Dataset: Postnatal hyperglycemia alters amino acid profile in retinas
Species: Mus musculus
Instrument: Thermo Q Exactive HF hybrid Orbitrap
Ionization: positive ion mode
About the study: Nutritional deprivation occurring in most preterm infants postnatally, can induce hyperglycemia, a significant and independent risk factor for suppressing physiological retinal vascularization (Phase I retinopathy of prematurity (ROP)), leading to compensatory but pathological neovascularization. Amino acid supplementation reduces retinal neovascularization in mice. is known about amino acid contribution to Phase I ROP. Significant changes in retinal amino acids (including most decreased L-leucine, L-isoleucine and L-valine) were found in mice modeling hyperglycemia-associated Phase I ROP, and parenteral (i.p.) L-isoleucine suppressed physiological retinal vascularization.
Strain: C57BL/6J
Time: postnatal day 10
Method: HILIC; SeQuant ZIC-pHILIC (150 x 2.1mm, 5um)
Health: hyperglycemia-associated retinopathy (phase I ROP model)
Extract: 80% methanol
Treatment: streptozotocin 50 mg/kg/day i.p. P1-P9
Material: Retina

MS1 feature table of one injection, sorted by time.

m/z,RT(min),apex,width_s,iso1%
186.935,3.03,4.1e4,6,-
199.169,3.03,3.9e4,7,-
83.047,3.03,3.8e4,24,-
282.073,3.05,3.6e5,11,-
124.087,3.05,3.3e5,61,-
208.133,3.05,2.3e5,12,-
155.107,3.05,1.8e5,16,-
476.307,3.05,1.1e5,13,-
376.190,3.05,8.6e4,10,-
222.790,3.05,8.0e4,15,-
295.057,3.05,7.1e4,13,-
342.248,3.05,5.9e4,10,-
115.087,3.05,5.2e4,10,-
110.072,3.05,4.9e4,14,-
101.072,3.05,3.5e4,78,-
231.159,3.05,3.3e4,14,-
97.065,3.07,1.2e5,20,-
237.124,3.07,1.0e5,13,-
115.076,3.07,7.9e4,18,-
217.154,3.07,6.3e4,10,-
520.333,3.07,5.8e4,12,-
371.228,3.07,4.8e4,10,-
72.081,3.07,4.0e4,23,-
179.118,3.07,3.7e4,14,-
233.111,3.10,3.5e5,19,-
324.083,3.10,2.7e5,16,-
340.233,3.10,2.4e5,10,-
432.280,3.10,1.7e5,10,-
323.206,3.10,1.2e5,10,-
217.118,3.10,1.1e5,10,-
195.113,3.10,7.1e4,10,-
228.105,3.10,6.9e4,10,-
133.079,3.10,6.9e4,8,-
176.070,3.10,5.6e4,8,-
204.159,3.10,4.5e4,10,-
294.687,3.10,4.3e4,14,-
175.108,3.10,4.0e4,7,-
243.170,3.10,4.0e4,10,-
268.104,3.10,3.8e4,10,-
286.144,3.10,3.7e4,7,-
284.148,3.10,3.4e4,12,-
227.139,3.10,3.4e4,17,-
359.987,3.12,4.3e5,34,-
388.254,3.12,2.5e5,10,-
214.090,3.12,2.4e5,11,-
533.326,3.12,1.3e5,10,22
256.706,3.12,1.2e5,20,-
211.144,3.12,9.6e4,14,-
305.153,3.12,9.4e4,6,-
142.123,3.12,9.4e4,10,-
414.321,3.12,8.6e4,15,-
186.095,3.12,7.8e4,10,-
117.091,3.12,7.6e4,14,-
211.123,3.12,7.1e4,15,-
412.306,3.12,7.0e4,12,-
267.159,3.12,5.9e4,17,-
229.118,3.12,5.9e4,5,-
256.096,3.12,5.5e4,10,-
200.128,3.12,4.7e4,18,-
400.244,3.12,4.7e4,17,-
99.092,3.12,4.5e4,7,-
284.206,3.12,4.4e4,8,-
191.085,3.12,4.3e4,12,-
146.118,3.12,4.0e4,10,-
343.295,3.12,3.7e4,7,-
182.081,3.14,1.9e5,10,-
402.206,3.14,1.5e5,11,-
209.117,3.14,1.3e5,11,-
227.128,3.14,9.7e4,23,-
136.087,3.14,8.6e4,10,-
371.254,3.14,7.7e4,10,-
154.097,3.14,6.1e4,7,-
122.097,3.14,5.5e4,15,-
165.139,3.14,4.8e4,13,-
187.054,3.14,4.5e4,7,-
269.174,3.14,4.2e4,10,-
131.118,3.17,3.0e5,8,-
164.074,3.17,2.3e5,10,-
180.102,3.17,2.2e5,14,-
145.043,3.17,1.1e5,8,-
223.154,3.17,6.2e4,7,-
220.154,3.17,5.2e4,13,-
248.128,3.19,2.5e5,8,14
142.098,3.19,2.1e5,8,-
187.108,3.19,1.8e5,8,-
267.180,3.19,1.3e5,10,-
203.139,3.19,1.0e5,10,-
184.108,3.19,9.6e4,11,-
232.154,3.19,8.6e4,13,-
114.055,3.19,7.9e4,8,-
326.217,3.19,5.9e4,7,-
321.148,3.19,5.0e4,5,-
327.201,3.19,4.8e4,8,-
247.154,3.19,4.7e4,8,-
165.031,3.19,4.4e4,5,-
165.113,3.19,4.0e4,10,-
323.109,3.19,3.8e4,8,-
151.123,3.21,1.9e5,11,-
386.290,3.21,1.8e5,11,19
190.144,3.21,1.3e5,10,-
388.306,3.21,1.1e5,14,-
383.734,3.21,1.0e5,16,43
393.224,3.21,9.2e4,13,-
212.164,3.21,8.6e4,8,-
245.186,3.21,7.5e4,10,-
353.232,3.21,7.0e4,11,-
169.134,3.21,5.7e4,11,-
219.113,3.21,5.4e4,13,-
403.705,3.21,5.1e4,15,-
257.149,3.21,4.4e4,17,-
201.134,3.21,3.9e4,6,-
313.176,3.21,3.4e4,17,-
262.165,3.23,3.1e5,8,10
215.139,3.23,2.9e5,7,-
283.175,3.23,2.6e5,7,-
316.248,3.23,2.0e5,11,19
172.133,3.23,1.8e5,21,-
111.117,3.23,1.8e5,8,-
230.175,3.23,1.7e5,8,-
384.274,3.23,1.5e5,10,-
335.221,3.23,8.1e4,35,-
215.128,3.23,7.8e4,10,-
229.101,3.23,6.3e4,7,-
198.112,3.23,5.7e4,17,-
212.139,3.23,5.0e4,5,-
255.025,3.23,4.9e4,7,-
317.211,3.23,3.8e4,7,-
219.076,3.23,3.7e4,7,-
208.076,3.23,3.6e4,14,-
218.096,3.23,3.6e4,5,-
199.108,3.26,2.6e5,7,-
216.069,3.26,2.3e5,7,-
161.074,3.26,1.9e5,8,-
387.719,3.26,1.9e5,8,38
177.112,3.26,1.2e5,8,-
163.039,3.26,1.0e5,7,-
107.050,3.26,9.7e4,8,-
212.020,3.26,7.8e4,12,-
233.138,3.26,7.5e4,7,-
342.239,3.26,4.2e4,8,-
215.175,3.26,4.1e4,14,-
213.123,3.26,3.8e4,16,-
181.097,3.26,3.4e4,9,-
183.102,3.28,3.4e5,8,-
218.084,3.28,3.3e5,7,-
230.150,3.28,2.7e5,6,-
358.258,3.28,2.4e5,8,-
111.081,3.28,2.4e5,6,-
167.107,3.28,2.3e5,14,-
180.081,3.28,2.3e5,6,-
102.092,3.28,2.0e5,8,-
216.159,3.28,2.0e5,6,-
229.155,3.28,1.9e5,8,-
171.102,3.28,1.8e5,8,-
282.137,3.28,1.8e5,6,-
197.117,3.28,1.7e5,11,-
185.117,3.28,1.7e5,16,-
201.112,3.28,1.6e5,8,-
141.091,3.28,1.6e5,10,-
275.142,3.28,1.6e5,4,-
184.061,3.28,1.5e5,6,-
282.191,3.28,1.4e5,7,-
198.149,3.28,1.4e5,6,-
158.118,3.28,1.4e5,14,-
109.102,3.28,1.4e5,32,-
170.081,3.28,1.2e5,6,-
173.129,3.28,1.2e5,8,-
153.091,3.28,1.2e5,9,-
272.160,3.28,1.2e5,7,-
196.097,3.28,1.2e5,9,-
188.139,3.28,1.1e5,4,-
225.999,3.28,1.1e5,6,-
161.128,3.28,1.1e5,6,-
285.169,3.28,1.1e5,6,-
201.160,3.28,1.1e5,9,-
119.064,3.28,1.1e5,9,-
209.138,3.28,1.0e5,9,-
231.170,3.28,9.8e4,6,-
314.232,3.28,9.6e4,7,-
206.085,3.28,9.6e4,6,-
248.095,3.28,8.4e4,4,-
233.095,3.28,8.2e4,6,-
473.240,3.28,8.1e4,6,-
278.105,3.28,8.1e4,6,-
166.098,3.28,7.7e4,25,-
220.064,3.28,7.2e4,4,-
202.144,3.28,7.1e4,40,-
204.069,3.28,7.1e4,6,-
213.112,3.28,6.9e4,7,-
165.091,3.28,6.8e4,9,-
186.112,3.28,6.6e4,28,-
170.118,3.28,6.5e4,23,-
199.096,3.28,6.1e4,8,-
490.233,3.28,5.9e4,6,-
244.154,3.28,5.7e4,23,-
143.107,3.28,5.6e4,10,-
173.117,3.28,5.2e4,23,-
143.082,3.28,5.2e4,9,-
318.137,3.28,5.1e4,7,-
276.123,3.28,5.1e4,6,-
